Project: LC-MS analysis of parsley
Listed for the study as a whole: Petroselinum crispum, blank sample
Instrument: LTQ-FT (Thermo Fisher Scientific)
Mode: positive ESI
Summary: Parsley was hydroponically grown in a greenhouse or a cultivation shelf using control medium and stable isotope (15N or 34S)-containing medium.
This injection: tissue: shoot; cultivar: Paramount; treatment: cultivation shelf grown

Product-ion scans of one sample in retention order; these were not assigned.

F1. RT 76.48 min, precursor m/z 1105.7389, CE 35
595.5444/10.1
657.7247/20.7
659.3124/18.7
884.7727/23.4
925.7235/26.7
927.5649/34.3
943.1826/46.0
955.1096/65.3
1047.4170/35.5
1061.4679/47.0
1062.6460/17.4
1087.6385/100.0
1088.5729/41.2

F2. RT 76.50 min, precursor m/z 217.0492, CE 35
160.9848/3.9
173.1080/11.7
188.9881/9.4
199.1668/2.9
201.9909/100.0

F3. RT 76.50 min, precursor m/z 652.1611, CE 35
271.0927/100.0
272.0999/12.8
403.0430/2.4
433.0856/3.4
475.0687/2.2
519.1411/48.4
520.2689/15.5
565.0789/5.2
633.4512/5.2
634.5709/3.0

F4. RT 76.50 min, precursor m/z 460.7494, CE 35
215.0860/9.6
221.1063/11.1
263.0466/17.3
267.1665/17.2
287.2171/10.0
309.1902/13.5
359.3199/24.6
369.3995/27.2
372.2582/9.4
374.3011/10.4
377.3630/9.7
391.3829/9.2
397.3117/36.5
398.4293/9.1
401.2531/11.5
402.3016/13.7
404.3879/9.4
417.3289/22.1
418.4492/13.0
419.3733/18.2
424.1683/17.9
425.3495/19.8
440.1926/17.0
442.2057/100.0
443.3069/95.0
445.1197/12.2
451.2911/34.4
452.2391/13.6

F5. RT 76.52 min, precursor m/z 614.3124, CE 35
245.1542/11.9
253.2292/10.2
267.1490/10.7
289.0047/9.9
337.4166/11.0
363.8770/13.2
381.3214/17.6
385.3647/27.6
391.3533/14.9
401.1626/13.6
413.3907/9.8
425.4027/10.3
439.1353/9.5
448.9528/23.8
479.3538/16.5
492.3830/9.9
540.3809/18.6
556.1912/18.6
571.2988/12.0
576.4875/18.8
581.4649/17.1
582.5486/14.2
584.4879/11.2
590.8720/13.4
595.5187/100.0
596.3101/94.4
597.5580/11.7
604.9380/13.2

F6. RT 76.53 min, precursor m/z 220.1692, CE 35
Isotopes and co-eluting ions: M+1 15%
105.0123/22.6
106.0835/16.6
122.0111/100.0
122.9659/68.1

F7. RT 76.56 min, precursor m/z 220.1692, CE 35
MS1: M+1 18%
104.9973/24.6
105.9911/9.9
122.0147/100.0
123.0977/38.3

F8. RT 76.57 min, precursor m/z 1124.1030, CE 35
323.0508/36.3
411.7435/42.2
552.9615/8.3
665.9756/9.2
716.0489/15.8
730.1908/40.2
742.6605/18.6
791.2038/23.9
793.3038/11.7
891.4995/8.3
923.5247/44.5
930.3677/52.7
947.3148/16.0
956.7222/51.8
991.5331/100.0
992.3667/16.3
1026.3159/42.7
1061.5876/18.1
1079.7083/18.5
1087.6318/34.5
1099.0864/42.4
1105.4229/65.0
1106.2916/75.4

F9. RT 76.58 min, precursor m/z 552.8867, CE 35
246.8408/11.6
267.2705/9.9
321.2391/14.9
327.3780/10.6
354.1768/8.9
383.3472/15.9
399.1942/14.2
405.3964/10.8
418.2687/10.9
449.5340/12.0
451.7634/10.9
465.0464/12.6
473.4655/16.2
478.5526/15.3
489.0439/12.3
492.4388/11.3
493.4255/28.1
495.4597/16.4
503.2282/9.4
507.5338/11.8
508.3508/25.9
511.1944/12.3
516.2789/16.4
521.5849/27.0
534.1010/100.0
535.2966/71.4
543.8311/49.5
544.5054/9.8

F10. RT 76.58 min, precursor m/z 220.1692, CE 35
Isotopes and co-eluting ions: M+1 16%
105.0016/25.0
106.0188/8.3
122.0315/100.0
123.0188/32.1

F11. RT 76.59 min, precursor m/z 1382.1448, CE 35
926.2688/100.0
998.3181/27.4
1229.5242/88.3
1363.9238/71.3

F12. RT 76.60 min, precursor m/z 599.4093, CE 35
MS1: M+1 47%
221.1816/8.3
223.1657/8.8
227.2848/3.9
245.2675/3.0
247.2746/3.9
255.2041/3.1
287.1995/3.3
299.2173/5.2
311.3074/6.6
338.3281/3.6
363.3765/3.0
377.3916/5.2
415.2631/3.6
441.4655/5.1
443.3250/6.3
467.3499/3.8
493.3402/4.1
494.9722/4.1
507.4121/100.0
515.5013/3.9
525.7531/3.0
533.0460/3.8
561.5265/3.4
563.3008/16.2
567.5869/3.0
579.4324/3.5
580.3450/8.6
581.4283/49.4

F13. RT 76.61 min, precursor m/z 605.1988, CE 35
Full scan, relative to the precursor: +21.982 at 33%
170.9876/8.9
233.2896/10.9
269.1415/21.8
272.9360/14.9
281.2624/11.4
295.2421/13.5
395.3988/17.5
403.4144/15.6
405.4227/17.5
407.3802/12.2
424.8018/12.3
461.9042/13.2
493.2872/13.2
497.9163/10.0
501.1998/14.3
506.4597/19.9
507.5023/8.9
523.2260/20.6
532.5097/11.9
543.2890/11.5
545.6204/11.0
547.5617/22.8
559.5023/25.5
568.4526/24.5
573.1780/44.0
586.4323/44.8
587.4256/100.0
595.6071/11.6

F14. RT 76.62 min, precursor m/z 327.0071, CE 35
97.0396/3.4
98.9391/3.5
109.1049/3.0
128.9216/4.1
143.0569/6.4
154.9987/4.0
157.0395/2.1
169.1345/2.4
171.1642/2.3
174.9826/19.7
183.1711/2.4
199.0833/2.2
213.0941/8.0
215.0969/2.4
227.1694/7.3
233.1349/2.1
249.2711/7.6
250.8913/91.5
269.1525/3.7
270.1974/8.1
281.2223/6.0
285.1756/2.1
291.2300/4.3
298.3001/6.1
299.2488/4.4
309.2454/100.0

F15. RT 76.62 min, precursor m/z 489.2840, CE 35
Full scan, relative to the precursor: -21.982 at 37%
147.0494/21.7
149.1487/3.2
159.0634/3.0
205.0994/2.2
215.1159/21.9
219.1336/3.3
221.1458/21.7
233.2548/25.2
251.2570/22.9
268.8460/3.0
289.3130/22.5
307.3485/13.1
325.3311/78.6
359.2737/5.3
405.2002/8.4
415.4398/3.4
433.3086/4.2
437.0278/2.4
442.3727/2.6
443.2998/10.4
445.4282/4.6
448.1401/5.5
453.3151/8.6
460.9750/10.1
466.4621/4.5
471.3539/100.0
472.1629/2.7
479.9755/3.1

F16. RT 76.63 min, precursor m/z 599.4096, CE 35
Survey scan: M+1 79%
183.1340/4.2
221.1580/12.9
225.2132/4.8
233.1961/8.1
261.1506/6.5
313.3106/4.6
337.2791/4.6
341.4221/5.3
347.2053/4.3
377.3375/6.8
379.3705/4.3
385.3771/5.2
387.2032/4.4
415.1711/4.4
425.3433/4.1
441.3119/4.3
451.1133/10.3
456.8702/4.3
493.3935/6.0
505.3583/4.0
507.4365/100.0
515.5927/5.6
539.2257/4.2
555.3115/5.2
563.3931/20.3
581.3685/59.7
584.4208/4.5
590.3812/7.7

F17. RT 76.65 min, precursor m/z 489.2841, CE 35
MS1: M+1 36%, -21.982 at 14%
146.9911/18.3
151.0549/2.5
159.1149/2.2
165.0910/4.5
215.1703/14.0
221.1176/24.0
233.2280/11.3
251.2416/25.6
268.9875/2.7
283.3246/2.5
289.2905/21.8
307.2946/10.7
325.3316/91.3
345.6570/2.5
349.9031/2.2
401.4387/2.2
405.0059/5.7
431.7596/2.9
434.0229/2.9
443.2216/3.7
444.4476/2.4
448.3296/2.7
453.3732/6.0
466.2870/2.7
470.6944/6.9
471.4334/100.0
472.2531/3.3

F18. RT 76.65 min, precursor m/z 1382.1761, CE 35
919.6261/22.8
1009.6987/34.4
1245.0735/100.0
1250.6377/11.7

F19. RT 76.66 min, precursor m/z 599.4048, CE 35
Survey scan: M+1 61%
209.1248/6.2
221.1505/13.0
269.2374/4.6
281.1329/3.9
287.2402/3.4
341.2848/4.4
355.2405/4.5
359.3328/4.3
362.3525/3.3
377.3113/6.9
381.4246/6.2
391.4272/3.5
397.2703/5.7
415.4242/3.8
441.3460/9.2
451.2018/4.1
457.5391/5.5
489.5563/4.2
493.4503/3.8
507.4066/100.0
539.0042/4.1
541.4059/3.9
543.0162/4.5
545.5343/4.7
553.4673/7.2
563.5207/13.3
580.8897/14.9
581.5129/49.5

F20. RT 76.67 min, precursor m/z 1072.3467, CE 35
409.1996/41.2
529.0932/11.7
537.7319/16.5
638.4106/8.2
651.3655/26.7
702.5566/8.4
708.3070/22.9
711.3448/36.8
743.7316/20.4
778.9825/35.1
781.6021/32.0
794.5554/8.1
798.9135/45.8
802.6306/10.9
832.6919/8.2
843.9840/11.4
855.7302/17.2
871.9336/7.4
882.7329/7.8
899.6783/39.9
909.0468/79.2
910.0894/52.5
972.3408/30.9
1001.7488/10.0
1019.7063/14.2
1039.5774/45.2
1053.7665/100.0
1054.4197/16.5

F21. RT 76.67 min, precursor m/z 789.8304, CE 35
315.3823/8.3
355.3494/16.9
368.2248/6.3
403.3376/12.1
509.3657/8.4
535.2292/7.0
554.0407/14.8
573.4420/7.2
610.9748/8.2
627.4337/16.1
648.6055/8.2
655.1108/6.3
656.5748/14.8
670.4105/6.6
687.6906/8.3
695.2477/14.9
715.6249/6.4
727.2209/6.2
729.2969/9.4
733.5729/8.4
736.6755/9.9
739.5067/10.4
743.6866/6.7
745.7346/28.7
746.5449/5.8
769.6608/7.0
771.6158/100.0
772.5073/21.3

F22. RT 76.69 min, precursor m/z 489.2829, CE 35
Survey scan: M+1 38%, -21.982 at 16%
145.1513/2.5
147.0335/27.4
164.9580/4.2
215.2512/23.1
221.0657/20.7
233.2326/16.5
235.2383/3.7
243.0813/2.0
251.1862/19.6
269.1108/6.0
271.3328/4.0
289.2720/14.6
304.1934/2.3
307.2541/8.6
325.2680/95.8
377.4018/2.5
405.4337/4.0
443.3608/3.6
453.2934/7.8
460.9925/3.7
471.2776/100.0

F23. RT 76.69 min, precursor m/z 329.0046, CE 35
98.9508/5.6
174.9938/19.8
176.9615/8.3
250.9623/51.4
252.9291/100.0
269.2201/6.9
282.3510/2.5
292.2460/2.0
310.2341/33.0
311.1948/11.6

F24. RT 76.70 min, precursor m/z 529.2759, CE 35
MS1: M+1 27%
365.2781/100.0
366.3008/4.1
455.4301/2.4
511.3741/2.5

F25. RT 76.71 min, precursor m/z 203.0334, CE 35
119.0415/2.9
131.0632/24.1
133.1176/2.8
147.0138/48.5
158.9865/100.0
161.0604/3.5
175.0511/49.2
185.1259/7.4

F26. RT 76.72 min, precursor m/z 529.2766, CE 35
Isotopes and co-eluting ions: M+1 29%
365.2863/100.0
366.4033/2.8

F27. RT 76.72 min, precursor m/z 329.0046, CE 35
98.9534/5.5
174.9001/22.8
176.9896/10.8
251.0818/42.8
252.9470/100.0
269.1396/8.8
310.2477/34.4
311.1945/14.6

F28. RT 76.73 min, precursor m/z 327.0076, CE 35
98.9122/3.4
128.9612/3.9
143.0824/2.7
174.8881/22.5
227.1796/3.3
250.9187/100.0
269.2631/2.5
281.3135/2.7
291.2285/4.9
298.3199/3.0
299.2227/2.3
308.3339/7.1
309.2255/61.6

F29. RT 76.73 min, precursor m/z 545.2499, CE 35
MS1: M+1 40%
173.1062/5.7
289.1411/5.5
313.1705/7.2
315.3570/7.8
345.2698/11.4
349.3652/8.3
361.4213/6.0
369.1541/8.4
374.8434/8.7
379.1708/8.4
421.4066/10.5
443.0843/9.6
447.5005/12.9
459.3717/6.0
461.3996/11.7
462.4559/8.5
471.2033/10.6
475.3890/6.4
486.3156/14.2
495.4017/9.1
498.8320/11.9
508.4941/21.5
509.2906/13.2
515.2543/10.6
523.1666/8.3
526.3468/57.4
527.3763/100.0
536.8253/5.7

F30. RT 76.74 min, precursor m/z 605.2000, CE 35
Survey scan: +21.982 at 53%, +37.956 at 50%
221.1214/13.4
306.0728/18.8
339.0752/21.3
395.3320/11.6
414.1934/11.3
435.4941/13.5
447.3632/17.4
491.3931/13.1
505.3666/13.4
521.0097/12.1
527.2134/17.1
529.5661/18.2
535.2909/11.4
544.4767/30.7
555.2747/25.4
559.0360/23.7
559.6707/15.1
567.4149/14.6
568.3567/23.5
569.2870/23.8
570.2532/13.6
572.6659/24.3
573.3819/22.0
577.2512/15.5
582.6128/22.1
586.5815/53.7
587.4013/100.0
595.6755/12.3

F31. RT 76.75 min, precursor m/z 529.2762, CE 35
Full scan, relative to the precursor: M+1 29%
365.3071/100.0
366.4152/2.1
455.2957/2.1
511.4788/2.5

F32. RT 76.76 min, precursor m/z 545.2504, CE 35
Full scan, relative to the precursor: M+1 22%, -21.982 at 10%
214.8599/13.4
297.1078/19.3
319.3686/18.9
321.2725/11.6
323.1282/14.2
327.3270/9.7
331.3917/13.3
360.2554/12.2
365.1589/23.5
373.3787/17.1
379.1916/24.1
383.4506/10.1
418.8369/12.1
421.2672/24.5
439.7416/20.3
443.3820/28.6
447.7018/18.6
461.4929/21.4
471.3057/52.6
472.3918/11.8
500.5356/16.8
501.4307/21.4
513.3113/10.0
516.0967/13.1
517.4131/16.5
526.5654/41.9
527.4411/100.0
536.0202/14.1

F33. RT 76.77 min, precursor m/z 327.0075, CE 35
98.9812/3.7
128.9724/2.7
143.0441/2.6
155.1032/2.5
174.9292/21.1
213.1856/3.8
214.9771/2.3
227.0322/2.6
249.3024/4.1
250.9423/100.0
269.1942/2.4
270.2264/3.6
281.2140/2.7
291.3613/2.7
309.2348/56.5

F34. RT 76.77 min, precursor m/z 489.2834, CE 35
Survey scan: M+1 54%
146.9649/31.1
148.0609/9.6
165.0103/7.7
215.1621/35.2
221.0808/37.0
222.0877/7.1
233.2271/31.0
234.2257/13.0
236.1299/2.9
251.2310/28.4
252.2001/15.4
269.1271/9.9
270.1939/3.1
272.2521/4.2
289.1987/18.4
290.3447/10.4
307.3212/17.5
308.2753/3.1
325.2596/89.5
326.2589/79.2
347.3434/3.2
373.0012/3.7
444.3716/4.1
445.3275/3.5
454.2927/3.7
462.1188/3.3
471.3056/84.1
472.3392/100.0

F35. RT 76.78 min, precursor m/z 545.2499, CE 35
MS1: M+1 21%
225.9423/10.2
279.0404/7.8
317.2072/10.0
332.0585/8.0
333.3981/8.3
339.1002/9.5
341.0413/8.4
351.2349/18.0
365.2034/9.2
381.3964/14.7
401.1699/8.7
443.1204/8.3
451.3912/9.4
453.1340/9.3
461.0854/16.5
471.2552/30.3
475.0854/12.4
485.3891/10.4
487.4599/17.3
499.3631/13.9
501.1573/8.9
502.3953/10.4
504.1990/12.3
517.2406/10.0
524.3720/7.8
526.3075/50.8
527.3400/100.0
535.4693/14.8

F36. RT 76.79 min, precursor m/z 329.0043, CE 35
98.8948/6.9
174.8837/25.0
177.0119/8.4
250.9813/54.4
253.0477/100.0
269.0663/9.1
282.1428/2.6
310.2174/32.7
311.2947/11.6

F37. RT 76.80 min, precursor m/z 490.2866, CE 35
147.0005/36.6
148.0537/6.1
165.1443/3.2
187.2314/4.8
215.1633/24.0
216.1756/12.9
221.0629/26.0
222.2155/7.5
233.2376/26.1
234.2434/8.8
251.1898/29.7
252.1652/7.3
269.1650/6.5
271.2620/2.7
289.3383/15.4
307.3344/11.2
308.2318/4.8
325.2648/100.0
326.2759/55.3
346.6818/2.6
387.9964/3.8
429.2941/3.7
443.4063/4.6
444.4138/3.4
446.3507/2.6
454.3092/3.1
471.3165/72.5
472.3889/95.2

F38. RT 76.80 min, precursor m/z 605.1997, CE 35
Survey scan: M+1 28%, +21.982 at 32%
235.1330/15.0
253.1967/20.1
287.2147/10.8
303.1537/10.8
305.9440/14.4
347.4159/15.5
349.3622/17.4
349.9652/21.6
366.1282/11.9
368.9684/20.8
391.1069/15.5
418.4665/13.6
453.0039/11.1
462.0832/19.0
477.3137/14.6
492.7621/12.0
503.1368/15.0
504.5819/14.8
515.3832/12.8
541.3154/11.6
545.3071/14.8
549.7132/11.5
555.2109/19.6
559.6475/17.7
561.3118/12.1
573.0744/26.4
586.4814/26.8
587.3234/100.0

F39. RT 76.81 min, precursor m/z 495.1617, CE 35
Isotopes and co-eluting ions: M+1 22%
160.9946/5.4
165.1004/5.4
185.0689/10.8
187.0891/10.0
205.1043/16.5
373.1112/5.4
395.2234/100.0
451.1762/7.3
476.3991/3.5
477.3653/5.9

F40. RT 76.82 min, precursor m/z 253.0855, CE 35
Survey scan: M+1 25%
99.0415/12.9
123.0043/2.5
129.0057/13.2
141.0212/2.1
150.9616/100.0
151.9993/5.5
169.1830/3.8
175.0403/34.9
176.9150/36.3
179.1524/4.9
181.8417/3.3
185.1376/4.0
193.1252/2.8
195.0086/3.7
197.0943/6.1
207.1586/2.8
210.0568/3.2
211.0416/5.1
212.1580/2.5
217.2115/2.1
222.1947/4.0
224.1624/4.1
225.1533/18.8
234.2089/4.0
235.1489/25.9
238.1576/13.6
239.1582/2.4

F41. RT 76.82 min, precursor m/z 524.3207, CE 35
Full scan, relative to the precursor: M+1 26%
245.1963/73.1
306.0980/17.7
307.3054/22.6
340.3554/39.8
341.9949/24.0
351.2299/23.2
379.3265/22.8
381.4250/26.0
385.6801/19.5
390.2373/23.3
416.2305/30.6
428.8151/42.3
439.9337/17.7
443.1793/28.3
445.7158/20.7
450.7186/62.7
466.4191/26.7
471.4185/49.9
478.1621/27.0
479.2338/37.9
488.4557/52.1
489.2437/100.0
496.5679/26.5
500.7922/52.3
505.7825/81.1
506.5129/97.7
507.2749/57.1
514.6873/42.4

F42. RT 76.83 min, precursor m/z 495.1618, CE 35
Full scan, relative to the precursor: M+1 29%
161.0552/5.8
165.0833/5.0
183.0568/3.4
185.1022/13.1
187.1070/11.1
205.0741/14.6
372.9623/5.3
395.2297/100.0
451.2097/11.2
476.2912/2.2
477.2984/3.8

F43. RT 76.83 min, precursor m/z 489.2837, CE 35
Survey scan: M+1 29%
146.9585/25.4
148.0448/5.0
165.1020/3.8
187.1276/3.6
215.1408/17.0
216.2510/11.7
217.2229/2.9
221.1330/31.0
222.1878/6.4
233.1205/22.1
234.2325/6.8
235.2148/3.1
251.2337/26.2
252.2733/7.6
269.0964/6.8
270.1871/3.1
289.2135/17.4
290.3397/6.2
307.2775/16.1
308.3467/4.7
325.2757/100.0
326.3723/48.6
372.7762/2.4
453.3203/6.4
454.3454/3.4
471.3823/77.4
472.3103/66.0

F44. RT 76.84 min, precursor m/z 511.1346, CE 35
187.0839/13.0
205.0728/15.7
246.9828/10.3
253.0434/12.9
275.0090/11.5
277.1433/9.4
293.1500/10.1
311.2258/10.3
322.8990/20.9
337.2948/22.3
372.3970/11.2
411.1068/100.0
427.3721/23.5
437.4759/27.9
457.1402/15.3
464.4641/13.1
465.3581/46.9
466.1062/10.0
469.1262/13.6
473.2101/29.1
474.4828/37.6
475.5628/15.0
479.0865/30.0
483.2197/16.8
487.0742/11.8
492.3887/28.1
493.2175/64.0
502.4444/13.5

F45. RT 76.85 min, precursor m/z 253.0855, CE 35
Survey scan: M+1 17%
98.9722/13.3
123.1033/2.9
129.0926/9.3
133.0435/3.0
150.9788/100.0
151.9881/3.7
155.0876/3.5
161.1176/2.7
166.0179/3.1
167.1835/5.4
169.0265/3.2
174.8533/31.5
176.9488/36.1
179.0253/4.2
184.9738/2.5
195.2125/2.5
197.0938/8.4
207.1956/6.4
209.1069/2.3
210.1512/2.8
211.1231/10.5
211.8965/2.2
216.9915/4.7
224.0277/3.5
225.1703/20.5
234.1648/4.4
235.0559/28.6
238.0321/16.7

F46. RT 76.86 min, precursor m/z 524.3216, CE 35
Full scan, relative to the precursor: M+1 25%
226.0882/9.9
294.9525/11.8
325.2468/17.0
348.3764/7.5
351.2463/12.7
352.0722/7.0
375.2982/7.9
380.3162/7.2
391.1472/18.4
406.3000/26.2
424.1216/9.7
444.2679/7.4
444.8807/6.8
451.0510/17.2
460.5108/8.3
465.3099/8.7
468.0912/9.1
476.7443/14.2
478.5425/18.4
487.2206/9.1
488.8705/65.5
489.6685/26.9
495.5504/6.8
496.5583/8.6
504.3458/8.9
505.5114/73.6
506.4105/100.0
507.2394/9.0

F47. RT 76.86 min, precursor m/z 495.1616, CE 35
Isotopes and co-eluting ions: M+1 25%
160.9228/4.5
164.9877/5.1
183.0159/2.4
185.0938/9.7
187.1038/10.1
205.1330/13.4
373.0130/5.4
395.2069/100.0
451.3545/9.8

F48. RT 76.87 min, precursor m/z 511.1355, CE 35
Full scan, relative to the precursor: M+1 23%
205.0815/9.9
271.3243/15.4
282.3120/11.1
293.3240/10.2
309.2274/17.3
312.1249/8.6
338.8724/12.3
363.0275/19.8
367.1074/10.4
368.3854/8.6
373.1007/18.2
376.2996/9.5
378.2972/8.3
393.2450/12.0
395.3606/12.5
398.9558/12.2
409.2840/21.6
411.2074/99.7
453.3146/15.2
457.2946/10.1
464.2071/8.8
467.5710/26.9
475.1501/20.5
479.3375/11.0
481.3049/13.6
492.2319/28.6
493.2945/100.0
502.2185/15.2

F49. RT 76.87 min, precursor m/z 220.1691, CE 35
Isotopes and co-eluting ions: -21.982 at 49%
104.9852/24.6
121.9917/100.0

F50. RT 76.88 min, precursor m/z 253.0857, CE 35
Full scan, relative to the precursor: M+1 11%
94.9555/2.3
98.9935/12.0
102.8673/3.6
106.9884/2.9
111.0384/2.6
129.0019/6.4
133.1268/2.4
135.1255/2.6
140.9148/3.8
151.0696/100.0
152.0727/7.5
161.1605/3.9
166.9653/4.3
174.9695/30.7
176.8642/32.2
185.0589/4.0
195.1524/2.9
197.2049/6.5
207.1388/10.8
211.1199/2.3
212.0311/4.9
217.2183/5.4
224.1596/4.6
225.2043/11.5
235.0903/29.6
238.1953/18.5
239.1886/2.5
251.0895/2.5

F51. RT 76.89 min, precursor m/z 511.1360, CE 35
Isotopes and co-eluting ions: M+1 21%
282.9126/11.6
301.1647/7.8
303.3540/7.2
307.1451/10.0
322.9908/10.4
367.4133/6.7
378.8754/17.3
386.4489/6.7
390.6591/7.4
396.1956/6.7
406.7447/10.3
411.1913/100.0
430.2240/8.2
431.4050/11.7
438.3657/8.5
444.2495/9.5
447.6887/8.0
449.2829/12.4
451.3923/14.2
457.0826/10.6
465.3802/10.9
467.2700/17.2
475.4164/19.7
482.4000/8.8
492.5045/27.8
493.3837/51.5
494.6898/9.0
501.3472/17.3
